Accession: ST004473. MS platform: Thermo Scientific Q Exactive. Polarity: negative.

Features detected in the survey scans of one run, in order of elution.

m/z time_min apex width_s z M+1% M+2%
380.157 3.31 1.3e5 2 - - -
106.041 3.32 6.3e5 3 - - -
109.041 3.32 1.6e5 7 - - -
205.145 3.32 1.2e5 5 - - -
304.148 3.32 1.2e5 3 - - -
278.133 3.32 1.2e5 9 - - -
167.066 3.32 1.1e5 24 - - -
140.963 3.33 1.9e5 8 - - -
172.973 3.33 1.4e5 8 - - -
307.140 3.33 1.2e5 5 - - -
338.110 3.33 1.1e5 4 - - -
475.255 3.33 1.0e5 3 - - -
383.172 3.33 9.7e4 4 - - -
251.069 3.33 1.1e5 4 - - -
285.207 3.33 1.1e5 10 - - -
389.531 3.34 2.5e5 4 - - -
143.021 3.34 1.4e5 16 - - -
278.088 3.34 1.2e5 10 - - -
237.040 3.34 1.1e5 5 - - -
320.143 3.34 8.0e4 2 - - -
94.030 3.35 9.6e4 26 - - -
133.051 3.35 1.1e5 10 - - -
235.082 3.35 9.8e4 14 - - -
305.197 3.35 9.6e4 2 - - -
295.096 3.35 9.4e4 2 - - -
343.213 3.36 8.5e4 3 - - -
220.091 3.36 1.1e5 6 - - -
391.162 3.36 1.0e5 4 - - -
389.052 3.37 2.2e5 3 - - -
263.150 3.37 1.0e5 13 - - -
325.166 3.37 1.0e5 3 - - -
258.023 3.37 1.3e5 19 - - -
215.010 3.38 8.4e4 20 - - -
135.895 3.38 8.4e4 2 - - -
88.004 3.38 8.9e4 2 - - -
122.025 3.39 1.3e5 9 - - -
176.984 3.40 2.7e5 57 - - -
204.971 3.40 8.8e4 11 - - -
447.224 3.40 8.4e4 7 - - -
182.046 3.40 7.6e4 2 - - -
119.076 3.40 7.2e4 28 - - -
135.082 3.40 9.3e4 11 - - -
321.192 3.40 8.2e4 6 - - -
627.521 3.41 3.0e5 42 - - -
656.555 3.41 1.3e5 16 - - -
269.176 3.41 8.1e4 3 - - -
297.171 3.41 7.2e4 4 - - -
177.056 3.41 7.0e4 2 - - -
129.005 3.41 1.4e5 28 - - -
100.934 3.42 9.9e4 12 - - -
628.524 3.43 1.5e5 12 - - -
114.020 3.43 9.6e4 15 - - -
419.229 3.43 7.7e4 4 - - -
100.004 3.43 8.8e4 12 - - -
253.072 3.43 7.6e4 3 - - -
325.166 3.43 6.7e4 2 - - -
156.965 3.44 8.5e4 22 - - -
218.075 3.44 8.3e4 2 - - -
417.055 3.44 8.3e4 5 - - -
336.094 3.44 7.7e4 5 - - -
96.009 3.45 7.9e4 28 - - -
84.009 3.45 7.4e4 5 - - -
179.038 3.46 6.5e5 15 - - -
417.597 3.46 7.7e4 5 - - -
269.067 3.46 7.4e4 4 - - -
141.071 3.47 1.3e5 13 - - -
118.041 3.47 1.2e5 27 - - -
232.979 3.47 9.1e4 10 - - -
170.090 3.47 7.3e4 4 - - -
87.020 3.47 7.2e4 2 - - -
231.004 3.47 6.8e4 15 - - -
254.961 3.47 6.8e4 17 - - -
126.995 3.47 6.8e4 23 - - -
140.964 3.48 1.3e5 15 - - -
118.993 3.48 6.0e4 16 - - -
142.051 3.49 5.2e4 4 - - -
106.041 3.50 2.2e5 11 - - -
221.067 3.50 6.1e4 19 - - -
683.584 3.50 1.1e5 33 - - -
237.041 3.50 6.1e4 16 - - -
122.025 3.51 1.2e5 5 - - -
200.065 3.51 5.6e4 2 - - -
278.133 3.51 5.5e4 5 - - -
389.041 3.52 8.3e4 3 - - -
198.892 3.52 7.2e4 16 - - -
209.949 3.53 6.2e4 11 - - -
136.077 3.53 5.8e4 12 - - -
359.208 3.53 4.4e4 2 - - -
102.064 3.54 4.7e4 12 - - -
140.965 3.55 9.9e4 3 - - -
341.125 3.55 5.3e4 4 - - -
220.179 3.56 6.4e4 25 - - -
322.114 3.56 4.9e4 3 - - -
110.025 3.56 4.5e4 4 - - -
314.078 3.56 4.4e4 3 - - -
92.035 3.56 6.6e4 19 - - -
122.025 3.57 9.1e4 1 - - -
281.249 3.57 4.8e4 3 - - -
149.024 3.57 4.5e4 12 - - -
124.040 3.57 6.7e4 27 - - -
